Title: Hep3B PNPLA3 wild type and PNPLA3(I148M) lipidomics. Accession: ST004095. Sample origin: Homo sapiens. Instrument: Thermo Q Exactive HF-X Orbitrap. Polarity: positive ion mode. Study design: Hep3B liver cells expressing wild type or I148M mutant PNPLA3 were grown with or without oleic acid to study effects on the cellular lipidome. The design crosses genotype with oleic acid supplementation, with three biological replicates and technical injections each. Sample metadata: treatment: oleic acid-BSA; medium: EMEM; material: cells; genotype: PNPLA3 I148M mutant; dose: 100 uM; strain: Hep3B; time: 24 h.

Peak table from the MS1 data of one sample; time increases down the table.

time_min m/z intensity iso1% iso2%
21.28 860.124 2.4e6 - -
21.28 1027.912 1.2e6 - -
21.30 1237.155 4.6e6 88 47
21.30 994.878 2.9e6 84 -
21.30 671.574 2.6e6 39 -
21.30 1013.848 2.2e6 76 -
21.30 936.807 2.1e6 - -
21.30 1268.128 1.4e6 81 -
21.30 1835.716 1.3e6 - -
21.30 1833.703 1.3e6 - -
21.30 1450.358 1.2e6 - -
21.30 1911.753 1.0e6 187 -
21.31 1807.693 6.2e6 160 103
21.31 1291.193 3.9e6 - -
21.31 614.587 3.6e6 - -
21.31 663.453 3.3e6 - -
21.31 1859.724 3.0e6 145 -
21.31 243.211 2.8e6 - -
21.31 680.480 1.7e6 - -
21.31 259.242 1.5e6 - -
21.31 215.179 1.4e6 - -
21.31 287.273 1.4e6 - -
21.31 658.510 1.2e6 - -
21.31 1887.743 1.2e6 - -
21.31 1865.683 1.0e6 - -
21.31 247.242 9.9e5 - -
21.31 219.210 9.3e5 - -
21.31 394.352 9.1e5 - -
21.31 256.263 8.9e5 - -
21.31 565.566 8.4e5 - -
21.31 229.195 6.6e5 - -
21.33 968.864 3.8e6 81 -
21.33 1341.219 3.5e6 98 45
21.33 698.592 1.6e6 - -
21.33 367.335 1.4e6 - -
21.33 273.257 1.2e6 - -
21.33 1216.094 1.1e6 - -
21.33 760.672 1.0e6 - -
21.33 285.242 7.8e5 - -
21.33 726.690 7.7e5 - -
21.33 824.768 7.5e5 - -
21.34 949.818 4.9e6 73 25
21.34 916.832 3.6e6 73 -
21.34 972.884 3.1e6 38 -
21.34 383.367 3.1e6 24 -
21.34 645.581 2.1e6 43 -
21.34 697.589 2.0e6 - -
21.34 1000.890 2.0e6 77 31
21.34 965.794 1.6e6 65 -
21.34 1252.175 1.3e6 - -
21.34 383.330 1.1e6 - -
21.34 723.510 8.9e5 - -
21.34 352.245 8.4e5 - -
21.34 1003.809 6.0e5 - -
21.36 987.833 2.8e6 72 -
21.36 954.846 1.5e6 65 -
21.36 1304.204 1.3e6 - -
21.36 313.143 1.1e6 - -
21.36 888.837 9.4e5 67 -
21.36 1037.852 7.8e5 - -
21.36 875.789 7.5e5 - -
21.36 1884.699 6.5e5 - -
21.37 723.601 5.4e6 60 -
21.37 890.816 4.2e6 65 -
21.37 961.817 2.2e6 68 -
21.37 1367.234 2.1e6 87 56
21.37 707.605 1.1e6 - -
21.37 1038.911 1.0e6 - -
21.37 1846.679 9.8e5 76 -
21.37 1303.201 9.1e5 - -
21.37 371.315 5.9e5 - -
21.39 970.879 7.4e6 94 -
21.39 745.655 6.9e6 - -
21.39 974.873 5.3e6 71 17
21.39 902.817 5.2e6 59 -
21.39 862.821 4.7e6 55 -
21.39 939.777 4.3e6 58 28
21.39 699.602 2.9e6 - -
21.39 1820.665 2.3e6 64 -
21.39 617.550 1.4e6 - -
21.39 1393.250 1.2e6 119 65
21.39 589.555 1.2e6 - -
21.39 1567.433 8.8e5 92 73
21.39 739.575 8.6e5 - -
21.39 1619.466 8.3e5 117 -
21.39 1330.221 7.0e5 - -
21.39 218.211 6.3e5 - -
21.40 619.565 5.7e6 43 12
21.40 877.805 2.6e6 - -
21.40 942.848 1.8e6 62 -
21.40 1593.447 1.2e6 105 -
21.40 540.447 1.1e6 - -
21.40 350.326 6.8e5 - -
21.40 399.250 6.2e5 - -
21.40 1064.919 6.0e5 - -
21.42 1794.650 2.6e6 57 32
21.42 591.534 2.5e6 51 -
21.42 760.582 1.4e6 - -
21.42 864.797 1.3e6 63 -
21.42 730.659 1.0e6 - -
21.42 927.042 7.6e5 - -
21.42 1079.945 7.5e5 73 -
21.42 1058.910 7.3e5 - -
21.42 1055.838 6.3e5 - -
21.43 948.857 5.2e6 64 21
21.43 913.762 3.9e6 54 26
21.43 996.894 3.3e6 81 -
21.43 1061.927 3.2e6 46 -
21.43 1060.928 2.9e6 - -
21.43 1768.636 1.7e6 45 -
21.43 850.784 1.6e6 - -
21.43 563.539 1.5e6 41 -
21.43 1039.864 1.4e6 85 -
21.43 900.682 1.1e6 - -
21.43 885.083 1.1e6 - -
21.43 708.608 8.8e5 - -
21.43 786.599 6.3e5 - -
21.43 743.677 6.3e5 - -
21.45 836.805 2.5e6 68 -
21.45 874.783 1.2e6 - -
21.45 1065.926 8.2e5 - -
21.45 204.098 6.7e5 - -
21.45 1329.219 6.2e5 - -
21.46 593.550 3.2e6 37 -
21.46 1013.848 1.8e6 - -
21.46 381.351 1.6e6 - -
21.46 565.518 1.4e6 49 -
21.46 923.847 1.1e6 - -
21.46 680.636 7.3e5 - -
21.46 1022.908 6.0e5 - -
21.48 871.772 5.1e6 62 -
21.48 1317.218 1.7e6 91 -
21.48 700.607 1.4e6 - -
21.48 887.747 1.4e6 - -
21.48 338.341 1.3e6 - -
21.48 271.151 1.2e6 - -
21.48 234.097 8.5e5 - -
21.48 725.608 8.0e5 - -
21.48 504.040 7.7e5 - -
21.49 1291.202 7.3e6 91 48
21.49 654.618 3.0e6 - -
21.49 980.864 2.9e6 87 -
21.49 512.300 8.3e5 - -
21.49 273.184 7.8e5 - -
21.49 211.133 6.9e5 - -
21.51 1381.249 7.9e6 110 56
21.51 749.621 3.8e6 51 -
21.51 989.848 1.9e6 - -
21.51 1595.462 1.6e6 - -
21.51 727.638 1.2e6 - -
21.51 243.210 9.4e5 - -
21.52 979.808 7.4e6 75 31
21.52 968.630 3.1e6 - -
21.52 951.250 3.0e6 - -
21.52 967.879 2.3e6 - -
21.52 302.789 1.0e6 - -
21.52 257.226 8.2e5 - -
21.54 1000.921 4.2e6 56 -
21.54 999.908 4.0e6 - -
21.54 1905.681 2.5e6 - -
21.54 239.715 2.3e6 - -
21.54 1925.738 2.1e6 122 77
21.54 666.601 1.9e6 - -
21.54 239.722 1.9e6 - -
21.54 313.321 1.8e6 - -
21.54 998.903 1.7e6 - -
21.54 239.966 1.5e6 - -
21.54 239.973 1.3e6 - -
21.54 681.482 1.1e6 - -
21.55 950.255 1.8e6 - -
21.57 1659.494 6.3e6 139 89
21.57 1879.667 2.9e6 63 -
21.57 208.298 1.3e6 - -
21.57 394.352 7.4e5 - -
21.58 577.518 8.3e6 53 -
21.58 687.630 3.4e6 34 -
21.58 214.365 3.2e6 - -
21.58 975.912 2.9e6 - -
21.58 1852.655 2.7e6 116 63
21.58 233.469 1.2e6 - -
21.58 205.407 1.2e6 - -
21.58 512.415 1.1e6 - -
21.60 953.793 6.7e6 66 26
21.60 924.595 4.8e6 - -
21.60 941.250 4.7e6 68 -
21.60 683.608 4.4e6 50 -
21.60 665.598 4.3e6 - -
21.60 770.682 3.1e6 59 -
21.60 925.583 2.7e6 - -
21.60 233.211 1.5e6 - -
21.60 233.218 1.5e6 - -
21.60 701.582 1.1e6 - -
21.60 717.613 1.1e6 - -
21.60 672.525 7.8e5 - -
21.61 1826.642 1.9e6 109 -
21.61 549.487 1.1e6 - -
21.61 600.467 1.1e6 - -
21.61 852.799 9.4e5 - -
21.63 956.863 5.6e6 80 -
21.63 940.829 1.4e6 - -
21.63 226.714 9.1e5 - -
21.64 927.776 6.8e6 48 25
21.64 1801.621 2.3e6 - -
21.64 899.909 2.0e6 - -
21.64 666.657 1.9e6 32 -
21.64 482.405 1.6e6 - -
21.64 663.639 9.6e5 - -
21.64 226.958 9.3e5 - -
21.64 874.786 8.4e5 - -
21.64 644.494 7.7e5 - -
21.66 948.889 5.5e6 48 -
21.66 914.882 3.3e6 - -
21.66 898.918 3.1e6 - -
21.66 915.898 2.0e6 - -
21.66 384.325 1.1e6 - -
21.66 707.606 1.1e6 - -
21.66 226.708 1.0e6 - -
21.66 713.655 1.0e6 - -
21.66 234.097 8.7e5 - -
21.66 732.549 8.1e5 - -
21.67 1769.647 7.4e6 131 84
21.67 873.238 1.3e6 - -
21.67 352.245 9.3e5 - -
21.67 246.101 8.7e5 - -
21.68 1036.925 7.1e6 76 39
21.68 901.762 4.2e6 67 -
21.68 937.864 3.7e6 - -
21.68 922.872 2.7e6 - -
21.68 551.503 2.7e6 40 -
21.68 658.595 1.7e6 - -
21.68 888.526 1.2e6 - -
21.68 313.143 9.4e5 - -
21.68 1079.944 9.3e5 - -
21.68 1023.916 8.0e5 - -
21.68 285.242 7.6e5 - -
21.68 290.268 7.2e5 - -
21.70 1539.483 4.7e6 - -
21.70 1338.274 4.3e6 105 -
21.70 758.681 3.4e6 73 -
21.70 663.607 3.1e6 - -
21.70 998.910 1.2e6 - -
21.70 723.510 7.8e5 - -
21.72 1331.227 3.8e6 80 -
21.72 680.634 2.5e6 - -
21.72 1316.297 2.4e6 - -
21.72 1353.296 1.7e6 - -
21.72 420.318 8.3e5 - -
21.73 674.671 4.9e6 - -
21.73 371.435 4.6e6 - -
21.73 367.285 4.4e6 - -
21.73 1982.922 2.8e6 - -
21.73 368.279 1.4e6 - -
21.75 1309.251 8.2e6 66 50
21.75 274.261 2.6e6 - -
21.75 219.760 2.1e6 - -
21.75 235.242 2.0e6 - -
21.75 738.698 9.3e5 - -
21.75 452.394 8.9e5 - -
21.76 229.195 8.4e6 14 -
21.76 233.226 7.8e6 17 -
21.76 203.179 7.5e6 14 -
21.76 247.242 7.0e6 26 -
21.76 273.257 6.8e6 - -
21.76 217.195 6.3e6 - -
21.76 219.211 5.9e6 16 -
21.76 201.164 5.9e6 20 -
21.76 261.257 5.2e6 - -
21.76 313.289 4.6e6 - -
21.76 205.195 3.7e6 - -
21.76 214.363 3.3e6 - -
21.76 245.226 3.2e6 - -
21.76 285.257 2.9e6 - -
21.76 299.273 2.8e6 - -
21.76 221.226 2.4e6 - -
21.76 327.304 2.0e6 - -
21.76 207.210 1.9e6 - -
21.76 271.242 1.7e6 - -
21.76 386.377 1.7e6 - -
21.76 249.257 1.5e6 - -
21.76 219.872 1.4e6 - -
21.76 219.649 1.2e6 - -
21.76 241.195 1.1e6 - -
21.76 387.381 8.5e5 - -
21.78 651.607 3.4e6 61 -
21.78 218.866 2.5e6 59 -
21.78 255.210 2.0e6 - -
21.78 314.292 1.8e6 - -
21.78 724.660 1.2e6 - -
21.78 302.792 1.1e6 - -
21.78 330.054 1.1e6 - -
21.78 737.695 1.0e6 - -
21.78 231.211 1.0e6 - -
21.78 329.812 8.7e5 - -
21.79 218.978 4.0e6 - -
21.79 219.089 2.7e6 - -
21.79 218.984 1.9e6 - -
21.79 219.096 1.5e6 - -
21.79 214.368 1.1e6 - -
21.79 329.803 1.0e6 - -
21.81 1324.181 3.7e6 108 -
21.81 673.588 3.2e6 39 -
21.81 1305.218 2.4e6 - -
21.81 1306.325 1.6e6 - -
21.81 760.673 1.3e6 - -
21.81 628.499 1.0e6 - -
21.84 1062.941 8.4e6 78 29
21.84 1333.249 5.0e6 101 56
21.84 663.453 4.0e6 55 -
21.84 1276.191 3.0e6 78 -
21.84 998.911 2.6e6 69 -
21.84 680.480 2.0e6 42 -
21.84 420.318 1.0e6 - -
21.85 1300.261 4.8e6 100 -
21.85 1958.835 2.4e6 - -
21.85 1925.856 1.6e6 - -
21.85 496.421 7.7e5 - -
21.85 925.818 7.5e5 - -
21.85 571.461 6.5e5 - -
21.87 1036.924 5.3e6 74 -
21.87 1896.740 3.6e6 130 87
21.87 725.687 2.3e6 - -
21.87 1312.189 9.3e5 104 -
21.87 1397.281 7.5e5 127 -
21.87 1028.914 6.6e5 - -
21.88 301.289 3.8e6 27 -
21.88 1272.153 3.4e6 88 53
21.88 1290.208 3.0e6 94 51
21.88 210.306 2.4e6 - -
21.88 210.417 1.9e6 - -
21.88 993.933 1.9e6 71 -
21.88 210.194 1.7e6 50 -
21.88 391.283 1.5e6 - -
21.88 1033.968 1.5e6 77 -
21.88 864.838 1.5e6 68 -
21.88 210.312 1.2e6 - -
21.88 210.424 8.5e5 - -
21.88 210.200 8.4e5 - -
21.88 1936.781 8.2e5 178 -
21.88 246.101 6.6e5 - -
21.90 894.848 8.5e6 66 18
21.90 1034.911 3.6e6 87 -
21.90 751.636 2.9e6 73 -
21.90 730.659 1.2e6 - -
21.90 1995.848 7.8e5 - -
21.91 1008.894 3.1e6 54 -
21.91 1412.300 1.8e6 53 -
21.91 659.598 1.3e6 - -
21.91 631.565 7.4e5 - -
21.92 1007.840 5.9e6 73 29
21.92 996.041 2.8e6 - -
21.92 1716.559 1.9e6 - -
21.92 969.886 1.6e6 - -
21.92 246.723 1.5e6 - -
21.92 1026.940 1.4e6 - -
21.92 384.325 1.1e6 - -
21.92 246.730 1.0e6 - -
21.92 285.242 9.2e5 - -
21.92 468.389 6.8e5 - -
21.94 1955.787 7.3e6 129 93
21.94 603.534 5.9e6 44 22
21.94 977.905 2.9e6 - -
21.94 1028.957 2.8e6 85 -
21.94 997.057 2.0e6 - -
21.94 701.654 1.0e6 - -
21.94 246.974 9.3e5 - -
21.94 408.368 7.4e5 - -
21.94 246.981 6.5e5 - -
21.96 1929.771 7.7e6 155 -
21.96 952.243 2.4e6 - -
21.96 969.661 2.4e6 - -
21.96 978.894 2.0e6 - -
21.96 953.233 1.6e6 - -
21.96 526.431 1.5e6 - -
21.96 970.681 1.5e6 - -
21.96 540.447 1.3e6 - -
21.96 719.649 1.2e6 - -
21.96 240.219 1.0e6 - -
21.96 546.285 7.0e5 - -
21.96 240.476 5.9e5 - -
21.97 1903.756 6.7e6 117 78
21.97 981.823 5.7e6 54 19
21.97 577.518 5.4e6 42 -
21.97 1335.263 2.4e6 114 -
21.97 1626.514 1.3e6 - -
21.97 633.580 1.2e6 66 -
21.97 703.654 1.1e6 - -
21.97 496.420 9.5e5 - -
21.97 512.415 8.9e5 - -
21.97 686.657 8.0e5 - -
21.97 394.352 7.4e5 - -
21.97 290.269 7.2e5 - -
21.97 688.520 5.9e5 - -
21.97 674.619 5.8e5 - -
21.99 371.368 2.9e6 - -
21.99 397.382 9.9e5 - -
21.99 1600.497 9.5e5 - -
21.99 239.149 6.6e5 - -
21.99 1974.867 6.4e5 - -
22.00 661.612 7.1e6 45 8
22.00 1321.249 3.1e6 113 78
